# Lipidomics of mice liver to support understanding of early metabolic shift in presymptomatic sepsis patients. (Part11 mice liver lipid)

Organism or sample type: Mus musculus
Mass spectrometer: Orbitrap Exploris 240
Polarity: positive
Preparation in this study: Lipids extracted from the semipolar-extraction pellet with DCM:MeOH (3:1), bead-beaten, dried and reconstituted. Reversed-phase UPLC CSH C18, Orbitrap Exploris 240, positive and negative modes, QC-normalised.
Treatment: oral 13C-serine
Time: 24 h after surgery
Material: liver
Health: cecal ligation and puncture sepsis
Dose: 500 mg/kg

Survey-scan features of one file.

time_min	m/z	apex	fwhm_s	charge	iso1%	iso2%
9.78	917.556	7.9e5	14	-	-	-
9.78	898.180	6.8e5	7	-	-	-
9.79	868.652	3.5e5	7	-	-	-
9.80	874.571	5.1e5	8	1	45	54
9.80	838.571	2.1e5	3	-	-	-
9.81	837.218	3.5e5	6	-	-	-
9.81	388.254	2.0e5	13	-	-	-
9.82	300.144	4.7e5	39	-	-	-
9.82	950.248	2.8e5	6	-	-	-
9.82	258.098	2.1e5	11	-	-	-
9.82	227.448	1.3e5	3	-	-	-
9.83	371.241	4.8e5	14	-	-	-
9.83	236.168	1.7e5	11	-	-	-
9.83	614.485	1.6e5	11	-	-	-
9.83	452.395	1.4e5	8	-	-	-
9.83	916.549	1.3e5	5	-	-	-
9.84	922.217	6.3e5	7	-	-	-
9.84	923.219	6.2e5	5	1	90	57
9.84	274.274	2.0e5	11	-	-	-
9.84	468.389	2.0e5	10	-	-	-
9.84	938.232	1.6e5	5	-	-	-
9.86	228.105	2.0e5	12	-	-	-
9.86	837.519	1.6e5	5	-	-	-
9.86	610.185	1.5e5	9	-	-	-
9.86	733.554	1.4e5	7	-	-	-
9.86	704.517	1.1e5	9	-	-	-
9.86	710.394	1.1e5	5	-	-	-
9.87	1044.200	1.6e5	9	1	79	-
9.87	245.100	1.4e5	9	-	-	-
9.88	587.464	2.5e5	9	-	-	-
9.88	603.439	1.9e5	8	-	-	-
9.88	922.684	1.3e5	3	-	-	-
9.89	749.549	1.2e5	7	-	-	-
9.90	214.918	2.5e5	13	-	-	-
9.91	350.893	2.4e5	10	-	-	-
9.92	220.935	1.3e5	9	-	-	-
9.94	282.905	3.2e5	11	-	-	-
9.96	288.922	2.7e5	9	-	-	-
9.96	350.254	1.6e5	10	-	-	-
9.99	708.512	8.0e5	8	1	53	17
9.99	701.409	3.0e5	3	-	-	-
9.99	212.143	1.3e5	9	-	-	-
10.00	862.633	3.2e5	8	-	-	-
10.01	848.559	5.9e5	5	-	-	-
10.01	868.544	3.8e5	3	-	-	-
10.01	821.584	2.5e5	3	-	-	-
10.02	942.560	1.3e6	16	-	-	-
10.03	854.576	4.3e5	3	-	-	-
10.04	944.564	5.0e5	5	-	-	-
10.05	849.620	9.3e5	9	-	-	-
10.05	866.542	9.1e5	7	1	84	-
10.05	794.606	8.8e5	8	-	-	-
10.06	786.777	9.7e5	12	-	-	-
10.06	855.574	9.3e5	11	-	-	-
10.06	1248.369	9.1e5	12	2	140	-
10.06	906.548	8.7e5	16	-	-	-
10.06	360.363	6.4e5	23	-	-	-
10.06	971.561	6.3e5	7	-	-	-
10.06	841.581	5.3e5	7	-	-	-
10.08	818.608	1.1e6	10	1	63	-
10.08	748.587	8.0e5	6	-	-	-
10.09	1203.385	1.1e6	8	-	-	-
10.09	799.093	1.1e6	10	-	-	-
10.09	1263.354	7.7e5	9	-	-	-
10.09	939.541	7.4e5	13	-	-	-
10.10	413.279	1.2e6	11	-	-	-
10.10	893.558	8.9e5	16	-	-	-
10.10	984.232	6.7e5	8	-	-	-
10.11	1069.108	9.4e5	6	-	-	-
10.11	227.449	7.3e5	10	-	-	-
10.13	1239.870	1.1e6	9	2	94	-
10.13	859.691	1.0e6	10	1	76	-
10.13	720.546	7.9e5	14	-	-	-
10.13	1234.370	7.6e5	5	-	-	-
10.14	938.539	1.2e6	17	-	-	-
10.14	1249.374	7.8e5	7	-	-	-
10.15	907.556	1.0e6	5	-	-	-
10.15	827.563	1.0e6	13	-	-	-
10.15	874.570	8.5e5	14	-	-	-
10.16	877.574	1.4e6	16	-	-	-
10.16	1266.857	9.1e5	8	-	-	-
10.16	892.546	6.7e5	7	-	-	-
10.16	1020.539	5.7e5	7	-	-	-
10.16	985.233	5.6e5	8	-	-	-
10.17	810.084	1.2e6	3	-	-	-
10.17	970.556	1.1e6	16	1	76	-
10.17	1228.354	5.1e5	3	-	-	-
10.18	943.563	9.2e5	7	1	50	-
10.18	860.523	5.5e5	3	-	-	-
10.18	854.577	4.9e5	4	-	-	-
10.20	866.543	9.4e5	7	-	-	-
10.20	1006.528	4.5e5	6	-	-	-
10.21	658.539	1.1e6	10	1	52	-
10.21	844.653	5.1e5	7	-	-	-
10.21	878.579	3.4e5	5	-	-	-
10.22	856.581	3.5e5	4	-	-	-
10.23	222.113	2.3e5	11	-	-	-
10.24	426.342	1.8e5	3	-	-	-
10.24	528.411	1.7e5	11	-	-	-
10.25	686.572	3.8e5	9	-	-	-
